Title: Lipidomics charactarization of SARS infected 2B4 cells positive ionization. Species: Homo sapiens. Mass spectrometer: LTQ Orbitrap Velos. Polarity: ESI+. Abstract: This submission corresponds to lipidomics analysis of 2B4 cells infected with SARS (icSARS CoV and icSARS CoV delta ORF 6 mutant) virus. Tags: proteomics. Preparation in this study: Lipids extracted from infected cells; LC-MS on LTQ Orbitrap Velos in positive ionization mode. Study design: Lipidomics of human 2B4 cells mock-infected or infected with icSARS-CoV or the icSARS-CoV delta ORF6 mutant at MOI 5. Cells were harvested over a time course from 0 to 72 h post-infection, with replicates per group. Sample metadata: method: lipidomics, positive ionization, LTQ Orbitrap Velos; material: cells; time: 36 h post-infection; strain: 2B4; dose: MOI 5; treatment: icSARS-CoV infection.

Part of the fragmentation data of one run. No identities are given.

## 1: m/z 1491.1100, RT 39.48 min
#m/z,intensidade
705.6271,161
706.5731,325
707.5919,237
732.5811,702
733.5841,729
746.7192,113
747.7029,108
758.5750,898
759.5966,1000
772.7133,118
773.6996,141
784.5896,333
785.5950,622
786.6111,364
967.7625,209
968.6429,369
969.7603,318
1432.0083,85

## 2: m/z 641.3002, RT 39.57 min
#m/z,intensidade
249.2720,37
267.2184,694
339.9745,228
584.3457,55
585.3930,217
623.2938,124
624.2576,1000

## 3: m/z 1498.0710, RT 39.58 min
#m/z,intensidade
690.6339,272
705.6702,241
706.5888,737
707.6656,279
716.6531,199
732.6724,356
740.6990,312
758.7246,224
766.5893,846
784.7243,212
790.6941,249
791.6194,774
792.7117,1000
793.6315,687
808.7139,412
974.7108,328
975.7775,596
976.7277,445

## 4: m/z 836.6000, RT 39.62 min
#m/z,intensidade
184.0059,999
185.0040,190
185.9976,42
651.5647,1000
705.6491,24
818.5715,27

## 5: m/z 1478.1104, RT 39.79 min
#m/z,intensidade
720.6202,892
732.6155,537
734.6523,126
746.6153,589
747.3478,26
758.6165,1000
759.6305,21
760.6754,90
772.6327,172
903.7781,49
915.7633,31
929.7858,29
941.7606,60
1419.1628,103

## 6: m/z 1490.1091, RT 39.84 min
#m/z,intensidade
705.7096,34
706.6122,111
732.5906,821
746.6397,125
758.5948,1000
759.5665,30
772.6270,130
784.6063,186
785.6782,85
915.7321,32
941.7128,54
967.7134,54
968.6866,110
1431.1781,64

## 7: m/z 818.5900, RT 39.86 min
#m/z,intensidade
184.0011,1000
185.0094,166
185.9699,35
550.3266,54
551.3334,110
552.3422,46
633.5856,95
677.5780,22
759.5193,32

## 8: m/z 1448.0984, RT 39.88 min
#m/z,intensidade
690.5530,805
704.6053,107
716.6202,88
732.6917,64
746.7128,22
758.5935,1000
772.6119,125
873.6720,38
941.6902,88
1389.1337,55

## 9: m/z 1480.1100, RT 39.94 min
#m/z,intensidade
690.5733,690
704.6575,155
720.7159,468
721.6299,529
722.6712,358
732.6848,345
733.5887,554
734.6687,378
746.6884,339
747.5982,597
748.7135,451
758.6201,363
759.6271,721
760.6346,495
773.6900,146
790.6182,1000
804.7229,109
1421.1346,252

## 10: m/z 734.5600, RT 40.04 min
#m/z,intensidade
184.0248,1000
185.0449,266
186.0416,116

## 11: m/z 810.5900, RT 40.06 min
#m/z,intensidade
184.0321,1000
184.9875,140
186.0049,35
528.3163,32

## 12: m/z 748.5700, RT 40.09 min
#m/z,intensidade
184.0626,1000
185.0510,310
186.0386,107
359.2707,154
361.3200,22
364.2574,75
385.3555,32
388.2852,111
390.2946,550
730.5787,116
